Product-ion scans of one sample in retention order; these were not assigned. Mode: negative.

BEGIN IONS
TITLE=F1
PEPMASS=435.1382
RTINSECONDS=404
372.226 100
61.989 25
111.005 25
132.034 25
206.014 25
211.020 25
355.082 25
358.094 25
373.132 25
417.212 25
59.010 21
130.050 21
139.052 21
151.022 21
154.068 21
156.064 21
158.927 21
259.046 21
END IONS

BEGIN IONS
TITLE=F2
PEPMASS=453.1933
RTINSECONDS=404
205.075 100
86.023 67
145.048 67
279.091 67
59.016 33
73.032 33
89.026 33
101.020 33
103.037 33
113.025 33
119.037 33
127.041 33
163.071 33
357.129 33
371.021 33
435.134 33
61.990 29
75.995 29
END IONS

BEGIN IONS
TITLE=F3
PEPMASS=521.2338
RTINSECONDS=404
184.111 100
119.040 67
256.128 67
321.121 67
449.173 67
78.921 33
100.044 33
127.042 33
220.083 33
261.052 33
313.989 33
441.146 33
483.310 33
503.184 33
61.988 29
66.007 29
80.929 29
88.046 29
END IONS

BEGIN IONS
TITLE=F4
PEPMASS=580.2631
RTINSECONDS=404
213.087 100
142.048 40
234.054 40
83.007 20
126.908 20
386.160 20
416.113 20
521.149 20
562.208 20
59.011 17
124.011 17
141.021 17
149.986 17
154.990 17
179.053 17
180.053 17
184.107 17
195.085 17
END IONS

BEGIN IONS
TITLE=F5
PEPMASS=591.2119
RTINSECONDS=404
135.030 100
61.990 74
580.234 14
160.059 7
333.048 7
531.184 7
547.206 7
573.191 7
580.390 7
83.016 6
94.987 6
116.932 6
125.034 6
141.021 6
142.049 6
150.048 6
153.065 6
161.044 6
END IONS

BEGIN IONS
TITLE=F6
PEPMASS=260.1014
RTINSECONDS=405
42.002 100
61.992 100
130.087 100
70.030 86
71.012 86
72.997 86
86.062 86
88.041 86
96.014 86
96.960 86
99.061 86
110.022 86
112.010 86
113.034 86
116.929 86
124.999 86
127.049 86
131.081 86
END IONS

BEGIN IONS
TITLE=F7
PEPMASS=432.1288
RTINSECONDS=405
61.988 100
200.047 20
388.118 12
115.042 3
END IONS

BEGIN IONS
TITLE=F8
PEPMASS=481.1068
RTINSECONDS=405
175.026 100
61.989 67
219.088 67
388.101 67
85.028 33
87.014 33
99.006 33
103.041 33
113.024 33
142.994 33
200.047 33
207.052 33
217.046 33
245.041 33
261.063 33
279.103 33
316.931 33
399.086 33
END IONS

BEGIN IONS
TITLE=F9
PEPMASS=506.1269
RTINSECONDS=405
224.071 100
61.989 67
171.073 67
201.024 67
249.053 67
272.088 67
304.068 67
342.038 67
59.014 33
123.062 33
128.031 33
143.043 33
180.072 33
215.065 33
254.079 33
443.257 33
462.156 33
481.215 33
END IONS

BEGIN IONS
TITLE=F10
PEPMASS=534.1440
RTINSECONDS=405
80.914 100
124.005 100
224.069 100
282.036 100
335.097 100
61.989 50
96.957 50
113.022 50
166.022 50
242.070 50
313.021 50
331.032 50
350.031 50
409.089 50
415.048 50
471.257 50
516.105 50
63.994 43
END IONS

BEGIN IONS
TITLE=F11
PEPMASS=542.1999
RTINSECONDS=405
339.089 100
175.024 67
207.052 67
321.080 67
464.152 67
482.146 67
61.988 33
89.021 33
123.999 33
193.042 33
243.024 33
289.103 33
396.099 33
438.079 33
470.242 33
516.141 33
533.077 33
534.113 33
END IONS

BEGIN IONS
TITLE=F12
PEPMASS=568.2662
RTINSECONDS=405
61.989 100
124.008 100
126.903 100
175.024 100
381.134 100
470.025 100
542.142 100
550.218 100
87.005 86
95.976 86
116.007 86
156.105 86
177.041 86
198.088 86
199.072 86
225.090 86
246.010 86
250.114 86
END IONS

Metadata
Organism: Haliotis discus hannai
Instrument: ABI Sciex 5600 TripleTOF
Acclimation: 30 °C for 62 days
Treatment: 31 °C acute heat for 3 hours
Material: hepatopancreas
Method: negative ion mode, HILIC
This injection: heat exposure: group H exposure to 31°C for 3hours; chromatography: HILIC; Acquity UPLC BEH Amide (100 x 2.1mm, 1.7µm)
Dataset: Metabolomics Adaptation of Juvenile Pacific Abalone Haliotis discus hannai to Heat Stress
